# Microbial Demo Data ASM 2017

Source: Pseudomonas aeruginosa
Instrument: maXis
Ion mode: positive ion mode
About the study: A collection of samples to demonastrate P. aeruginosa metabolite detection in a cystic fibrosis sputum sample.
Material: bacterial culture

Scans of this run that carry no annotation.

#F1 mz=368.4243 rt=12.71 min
(368.4243 100)
(366.3026 3)
(325.3296 6)
(324.3247 17)
(267.3310 3)
(158.9588 4)
(112.0712 3)
(111.1178 4)
(111.0759 4)
(107.9741 4)

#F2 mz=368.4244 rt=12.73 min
(368.4221 100)
(325.3282 9)
(324.3233 25)
(303.2785 5)
(245.1623 5)
(175.0776 4)
(151.0737 4)
(109.1006 4)
(96.9255 4)
(80.9502 5)

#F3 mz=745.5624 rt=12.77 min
(745.5640 100)
(632.3673 16)
(545.4043 16)
(525.3367 15)
(448.9496 15)
(371.1583 15)
(323.3017 16)
(206.1344 15)
(202.9898 15)
(133.0865 22)

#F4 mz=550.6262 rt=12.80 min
(550.6267 100)
(371.8328 12)
(362.1296 14)
(353.9334 12)
(293.2303 12)
(270.9741 15)
(240.0999 11)
(188.0948 14)
(165.0846 14)
(154.9863 14)

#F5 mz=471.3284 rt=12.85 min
(471.3228 100)
(226.9496 13)
(213.2462 14)
(212.2363 12)
(183.1004 12)
(160.0329 12)
(134.9982 12)
(116.0614 13)
(95.0847 13)
(90.9798 12)

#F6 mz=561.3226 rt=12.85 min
(561.3199 57)
(559.5139 24)
(559.3780 100)
(558.4430 13)
(516.3239 21)
(371.1701 16)
(254.2431 14)
(218.9180 18)
(177.1059 14)
(162.0485 14)

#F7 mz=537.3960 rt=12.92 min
(537.3956 100)
(469.2877 3)
(468.2007 3)
(369.2043 8)
(311.2953 4)
(284.2958 3)
(283.2733 5)
(282.2834 5)
(281.2949 4)
(90.9773 4)

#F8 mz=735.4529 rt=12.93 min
(735.4548 100)
(733.6971 13)
(733.5344 29)
(669.3251 13)
(527.3388 12)
(288.2010 12)
(215.1501 15)
(198.9738 14)
(164.0140 12)
(62.9504 12)

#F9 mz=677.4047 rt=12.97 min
(677.4105 100)
(643.4144 13)
(628.3110 19)
(615.3678 13)
(585.3846 15)
(538.3936 13)
(537.3893 26)
(374.1313 14)
(254.0563 14)
(221.0881 14)

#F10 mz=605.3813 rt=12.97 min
(605.3851 60)
(603.4048 87)
(548.3439 15)
(538.3900 30)
(537.3923 100)
(406.2377 15)
(393.1940 19)
(387.2603 15)
(345.1796 17)
(308.3325 17)

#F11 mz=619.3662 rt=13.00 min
(619.3594 100)
(617.4547 29)
(573.3611 19)
(550.3559 17)
(528.3581 17)
(421.4217 17)
(237.1140 17)
(214.2601 22)
(211.1983 17)
(149.0957 19)

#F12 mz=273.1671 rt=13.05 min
(189.0788 40)
(188.0674 91)
(186.0532 24)
(176.0690 36)
(175.0637 100)
(172.0843 24)
(147.0649 61)
(146.0574 33)
(135.0011 23)
(133.0656 25)

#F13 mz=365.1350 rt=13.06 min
(365.1358 58)
(349.3186 100)
(345.3728 39)
(324.3205 49)
(309.1754 49)
(307.3813 50)
(231.0596 42)
(224.0547 43)
(162.9943 45)
(161.0132 48)

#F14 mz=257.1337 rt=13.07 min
(202.0840 18)
(188.0712 29)
(176.0691 12)
(175.0623 100)
(174.0552 17)
(162.0539 13)
(147.0674 52)
(146.0600 59)
(137.0483 14)
(94.0990 12)

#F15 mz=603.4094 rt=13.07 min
(603.4053 97)
(601.4630 100)
(538.4064 28)
(537.3954 42)
(511.3371 20)
(468.7916 23)
(359.1436 21)
(242.2888 23)
(211.0896 20)
(139.1532 23)

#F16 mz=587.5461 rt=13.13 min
(587.5416 100)
(529.3918 12)
(352.8895 11)
(315.9572 13)
(284.2643 11)
(241.1690 11)
(218.9326 11)
(177.0688 13)
(158.9683 14)
(135.0006 16)

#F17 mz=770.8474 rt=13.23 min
(579.5297 14)
(498.9060 25)
(430.9194 30)
(362.9289 37)
(296.9345 14)
(226.9488 100)
(195.0031 14)
(164.0411 15)
(158.9639 32)
(90.9805 17)

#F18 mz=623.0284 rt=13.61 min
(623.0292 100)
(544.2897 68)
(508.9979 65)
(498.8724 68)
(433.9339 66)
(424.8385 61)
(411.0818 59)
(406.4878 58)
(169.0856 70)
(143.1207 58)

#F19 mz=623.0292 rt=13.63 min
(623.0241 82)
(540.0095 100)
(477.2266 71)
(473.9059 67)
(469.4847 63)
(414.4297 70)
(410.8559 78)
(405.2980 64)
(369.9263 64)
(250.9706 63)

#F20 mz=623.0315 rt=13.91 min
(623.0330 73)
(540.0037 100)
(490.9511 75)
(477.9907 80)
(421.8194 65)
(413.9786 98)
(385.9012 67)
(369.8993 95)
(331.0495 66)
(290.9233 71)
